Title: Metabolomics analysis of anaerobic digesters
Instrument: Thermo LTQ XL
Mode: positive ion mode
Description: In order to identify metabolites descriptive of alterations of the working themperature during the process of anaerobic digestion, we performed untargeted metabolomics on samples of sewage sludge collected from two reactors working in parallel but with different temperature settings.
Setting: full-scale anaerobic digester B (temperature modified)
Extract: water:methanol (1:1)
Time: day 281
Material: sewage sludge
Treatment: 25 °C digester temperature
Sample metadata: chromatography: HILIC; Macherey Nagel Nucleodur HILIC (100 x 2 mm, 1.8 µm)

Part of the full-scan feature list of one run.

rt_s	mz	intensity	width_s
379	274.295	4.1e4	13
379	274.251	4.0e4	5
379	274.299	2.4e4	22
379	274.281	1.8e5	14
379	274.266	1.7e5	8
379	275.285	3.2e4	15
379	274.243	2.7e4	10
380	101.071	3.1e5	9
380	306.080	2.9e4	22
380	81.044	1.0e4	12
380	273.223	9.6e3	11
381	59.060	4.3e5	8
381	60.044	2.9e5	7
381	114.091	1.2e4	22
381	96.921	1.1e4	21
381	275.331	9.2e3	19
382	300.289	3.9e5	10
382	152.056	2.0e5	4
382	358.342	8.2e4	11
382	573.556	1.9e4	9
382	521.335	1.6e4	30
383	285.102	4.9e4	26
383	256.258	1.4e4	14
383	177.032	9.9e3	5
384	274.284	7.7e4	19
384	274.262	7.5e4	7
384	274.303	1.8e4	9
384	274.307	1.7e4	21
384	274.319	1.4e4	8
384	274.227	1.2e4	9
385	152.056	2.4e5	4
385	541.261	2.1e4	22
385	274.331	1.3e4	11
385	286.118	1.1e4	17
385	274.328	1.1e4	16
386	274.287	7.8e4	13
386	275.271	4.5e4	18
386	274.296	3.6e4	13
386	274.252	3.6e4	20
386	274.300	2.3e4	8
386	274.305	2.2e4	25
386	359.346	1.7e4	12
387	368.425	3.3e4	11
387	274.208	2.1e4	14
387	112.888	1.4e4	27
387	274.326	1.4e4	12
387	274.228	1.2e4	18
387	272.252	1.0e4	4
387	388.254	9.2e3	11
388	322.055	8.6e4	34
388	545.524	3.3e4	13
388	318.279	3.1e4	11
388	247.246	1.1e4	4
388	274.209	2.0e4	20
388	359.346	1.5e4	11
388	277.283	1.1e4	19
389	101.071	4.4e5	7
389	152.056	2.4e5	6
389	342.373	1.2e4	13
390	330.311	2.7e5	14
390	112.050	2.1e4	13
390	310.214	9.5e3	13
392	60.044	3.2e5	9
392	275.272	3.3e4	7
392	274.307	1.5e4	13
392	482.405	1.0e4	8
393	165.109	3.0e4	11
393	318.293	1.6e4	10
393	518.316	1.3e4	32
393	334.295	1.2e4	21
393	348.326	9.3e3	7
394	274.318	1.2e4	13
394	272.244	1.0e4	15
395	274.339	1.9e4	20
395	415.145	1.1e4	13
396	246.242	1.2e5	17
396	258.242	7.5e4	12
396	123.091	1.5e5	19
396	242.284	1.4e5	26
396	276.277	1.6e4	8
397	258.279	3.8e4	10
397	111.066	1.7e4	19
397	393.247	1.2e4	12
397	435.250	1.2e4	12
397	419.276	1.1e4	22
397	316.296	9.3e3	7
398	268.103	2.1e4	4
398	114.091	1.6e4	11
398	275.286	1.0e4	9
398	476.329	9.5e3	5
399	79.989	2.6e5	22
399	274.267	7.2e4	7
399	362.326	4.7e4	16
399	243.287	2.5e4	27
399	284.331	1.3e4	10
399	321.298	1.0e4	13
400	60.044	3.4e5	7
400	320.307	1.8e4	11
400	429.318	1.4e4	20
400	392.254	1.3e4	42
